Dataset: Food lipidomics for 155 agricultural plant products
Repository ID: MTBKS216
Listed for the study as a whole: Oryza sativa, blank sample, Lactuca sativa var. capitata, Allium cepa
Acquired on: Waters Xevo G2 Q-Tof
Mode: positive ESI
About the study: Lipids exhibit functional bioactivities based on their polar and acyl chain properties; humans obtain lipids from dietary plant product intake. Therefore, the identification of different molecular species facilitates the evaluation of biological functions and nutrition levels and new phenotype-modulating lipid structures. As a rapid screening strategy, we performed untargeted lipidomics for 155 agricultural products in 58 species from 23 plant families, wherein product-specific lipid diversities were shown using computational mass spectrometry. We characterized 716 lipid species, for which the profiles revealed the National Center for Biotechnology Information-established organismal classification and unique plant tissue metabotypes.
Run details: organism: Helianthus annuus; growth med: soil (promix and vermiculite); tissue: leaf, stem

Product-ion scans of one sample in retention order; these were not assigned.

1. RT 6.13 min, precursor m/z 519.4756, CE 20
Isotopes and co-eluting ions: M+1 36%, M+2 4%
519.475 999
223.073 72
309.254 65
255.185 41
265.180 36
111.010 32
365.306 32
168.073 30
127.041 26
139.041 25
147.113 25
127.034 24
252.170 23
169.118 22
107.078 21
181.082 21
281.219 21
477.354 21
291.106 20
379.314 20
509.557 20

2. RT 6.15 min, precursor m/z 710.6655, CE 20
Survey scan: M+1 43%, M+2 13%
262.250 999
692.643 953
693.669 819
692.670 815
710.673 789
280.263 510
263.258 366
298.275 357
281.270 238
674.622 205
412.417 193
674.668 149
263.226 142
675.640 142
597.491 137
694.665 110
245.222 92
657.637 91
655.373 77
281.250 72
705.525 70
153.131 69

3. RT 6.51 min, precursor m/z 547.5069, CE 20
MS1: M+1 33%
547.507 999
139.038 17
239.150 10
123.123 10
253.178 10
507.613 10
309.255 9
223.134 8
451.961 7
506.857 7
449.410 7
396.015 6
225.148 6
139.106 6
267.200 6
135.119 6
153.100 6
295.227 6
211.137 6
251.161 5
119.087 5
477.426 5

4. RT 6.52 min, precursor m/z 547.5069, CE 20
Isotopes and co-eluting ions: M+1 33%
547.506 999
209.039 19
281.202 11
295.223 11
237.152 10
337.273 9
127.045 8
253.179 8
239.162 7
140.078 6
135.123 6
309.232 6
323.262 5
225.157 5

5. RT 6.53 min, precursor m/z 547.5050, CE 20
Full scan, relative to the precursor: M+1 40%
547.507 999
295.224 14
197.116 11
139.039 11
239.165 10
123.073 8
267.202 8
253.179 8
494.052 7
211.135 7
337.260 6
149.125 6
195.135 6
393.330 5
111.008 5
365.297 5
153.053 5

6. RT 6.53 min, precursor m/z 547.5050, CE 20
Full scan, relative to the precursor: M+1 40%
547.506 999
225.146 17
223.126 12
281.209 8
309.247 7
211.130 7
239.160 6
463.408 6
379.321 6
139.040 5
253.183 5

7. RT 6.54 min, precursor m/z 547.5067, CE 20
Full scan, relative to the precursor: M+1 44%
547.506 999
281.210 9
211.137 9
197.115 8
295.226 8
267.196 8
309.243 7
239.170 7
225.152 7
209.118 7
366.313 6
253.187 6
121.103 5
139.042 5

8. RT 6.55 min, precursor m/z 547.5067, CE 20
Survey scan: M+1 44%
547.507 999
253.179 10
239.162 10
435.406 9
149.132 8
111.008 8
195.099 8
223.141 6
211.140 6
139.041 5

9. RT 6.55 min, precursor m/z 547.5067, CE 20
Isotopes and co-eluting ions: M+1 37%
547.506 999
225.150 14
139.036 14
111.007 11
351.292 9
239.163 9
267.193 8
211.137 7
281.216 6
121.101 6
150.141 5

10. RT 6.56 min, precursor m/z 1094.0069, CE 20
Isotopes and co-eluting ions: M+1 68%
547.508 999
548.512 276
549.517 30

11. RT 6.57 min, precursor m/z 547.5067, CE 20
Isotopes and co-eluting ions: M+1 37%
547.506 999
281.203 21
167.106 8
407.356 7
379.311 7
111.010 7
365.302 7
139.042 7
225.148 6
121.104 6
195.133 6
239.159 5
183.103 5

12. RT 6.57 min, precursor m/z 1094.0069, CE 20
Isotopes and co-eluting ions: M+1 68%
547.506 999
548.510 330
549.518 64

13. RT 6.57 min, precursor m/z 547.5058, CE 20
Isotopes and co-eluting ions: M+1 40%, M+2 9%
547.507 999
267.193 16
127.037 12
111.009 12
211.137 11
282.211 9
337.277 8
281.210 7
139.044 6
351.290 6
253.178 6
223.129 6
323.263 6
309.245 5

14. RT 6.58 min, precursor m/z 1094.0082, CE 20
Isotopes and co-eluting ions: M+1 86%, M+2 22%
547.507 999
548.508 273
549.520 36

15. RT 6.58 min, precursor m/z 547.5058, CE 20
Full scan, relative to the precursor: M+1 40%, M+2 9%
547.507 999
139.035 13
111.010 12
225.144 11
183.101 11
211.129 9
253.185 9
281.213 8
267.197 8
239.160 7
111.118 7
323.250 7
309.238 6
295.225 6

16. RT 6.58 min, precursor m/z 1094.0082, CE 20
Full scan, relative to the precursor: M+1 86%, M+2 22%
547.505 999
548.509 298
549.517 76

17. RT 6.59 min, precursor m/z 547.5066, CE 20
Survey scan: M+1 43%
547.505 999
197.104 23
139.045 22
239.168 16
537.972 9
225.148 8
281.210 8
126.029 7
177.128 6
450.394 6
253.187 6
267.197 6
337.270 6
379.320 5

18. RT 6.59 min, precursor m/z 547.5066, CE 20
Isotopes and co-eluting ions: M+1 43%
547.506 999
139.031 10
239.165 10
281.220 8
519.515 8
211.140 8
351.280 8
379.315 6
127.045 5
237.150 5

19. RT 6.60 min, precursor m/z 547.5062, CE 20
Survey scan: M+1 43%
547.507 999
267.196 13
153.080 11
537.120 10
460.029 10
309.244 9
167.072 9
225.156 9
281.209 9
139.042 8
239.164 8
505.463 7
111.005 7
536.808 6
351.285 6
211.064 6
211.139 6
506.362 5
149.136 5

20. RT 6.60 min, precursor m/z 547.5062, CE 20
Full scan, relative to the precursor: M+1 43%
547.507 999
407.317 15
309.241 15
105.068 13
225.146 9
281.213 9
253.183 9
195.091 9
223.131 8
181.077 8
421.378 7
337.259 7
127.038 6
365.333 6
323.252 6
197.118 5
253.166 5
139.044 5

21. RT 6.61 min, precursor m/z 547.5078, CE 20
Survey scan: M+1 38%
547.507 999
211.129 19
253.177 18
211.142 16
323.269 14
225.915 14
111.008 13
225.155 10
139.039 8
545.053 7
127.039 7
267.203 7
473.052 7
309.247 7
435.377 7
295.223 6
239.164 6
121.101 6
223.128 6
125.057 6
124.839 5
449.391 5

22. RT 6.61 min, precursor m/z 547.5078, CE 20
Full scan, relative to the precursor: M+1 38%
547.509 999
129.052 18
332.346 16
314.226 16
237.135 12
139.042 12
281.212 9
323.252 8
127.036 7
377.302 7
421.376 6
394.333 6
225.141 6
477.407 6
205.129 6
111.013 6
435.393 5

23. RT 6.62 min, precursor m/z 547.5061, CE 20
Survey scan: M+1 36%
547.506 999
323.238 18
407.355 11
295.226 9
434.366 9
225.148 9
211.138 9
239.170 8
135.111 8
323.269 8
121.102 7
365.319 6
309.238 6
127.037 6
239.157 6
463.422 5
281.230 5

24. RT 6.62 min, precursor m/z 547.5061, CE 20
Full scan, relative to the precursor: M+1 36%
547.507 999
440.096 17
295.227 14
293.211 11
267.198 11
127.040 10
379.325 10
253.180 9
239.160 9
139.040 8
111.014 8
185.796 7
183.109 7
281.217 7
211.133 7
142.128 6
139.078 6
149.132 5
309.254 5
537.108 5
310.255 5
324.264 5

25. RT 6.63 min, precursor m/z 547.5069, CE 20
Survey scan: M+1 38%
547.507 999
139.040 30
415.999 18
111.013 17
197.118 13
337.025 13
371.996 11
225.144 11
239.164 10
520.520 10
267.199 10
310.239 9
500.762 9
181.121 8
307.975 8
125.109 7
237.187 7
343.304 6
351.287 6
323.264 6
125.102 5

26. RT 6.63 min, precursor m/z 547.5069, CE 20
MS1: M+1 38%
547.505 999
223.167 25
501.775 18
182.131 13
127.038 12
109.103 12
309.230 11
211.137 10
225.150 10
211.149 8
251.162 8
223.150 8
197.136 8
309.250 7
432.109 7
253.172 7
399.877 7
281.207 7
323.254 7
111.008 7
149.044 6
435.402 6

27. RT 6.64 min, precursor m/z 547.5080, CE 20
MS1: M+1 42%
547.507 999
225.157 30
267.196 21
139.033 11
164.152 11
239.166 10
111.005 10
324.258 8
237.144 7
209.151 7
123.039 6
421.393 6
365.318 6
281.220 5
407.355 5
182.124 5

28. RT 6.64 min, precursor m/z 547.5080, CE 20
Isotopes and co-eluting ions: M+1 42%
547.507 999
239.154 53
196.216 38
304.734 29
225.145 25
310.825 21
309.256 18
279.198 15
295.223 14
337.269 12
537.368 11
237.212 10
267.198 10
181.125 10
267.187 10
111.002 9
265.188 9
377.042 8
123.121 7
121.083 6
331.210 6
377.185 6

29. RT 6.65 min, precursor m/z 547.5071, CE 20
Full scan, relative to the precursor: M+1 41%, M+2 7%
547.506 999
154.888 55
449.409 23
225.142 20
239.156 19
225.159 14
254.184 14
153.092 14
197.113 12
125.095 11
127.047 10
477.428 9
140.048 9
253.180 9
267.199 9
478.436 9
113.022 8
163.103 8
295.227 8
323.264 8
393.178 8
211.129 8

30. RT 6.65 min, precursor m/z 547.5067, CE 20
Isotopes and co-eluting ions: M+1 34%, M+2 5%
547.505 999
538.129 37
223.136 24
253.178 23
200.770 21
183.094 19
259.969 17
153.127 16
135.089 15
111.040 14
121.070 14
177.089 14
310.253 14
323.260 13
536.823 12
127.045 11
109.030 10
165.876 10
365.309 10
206.206 10
212.164 10
489.227 10
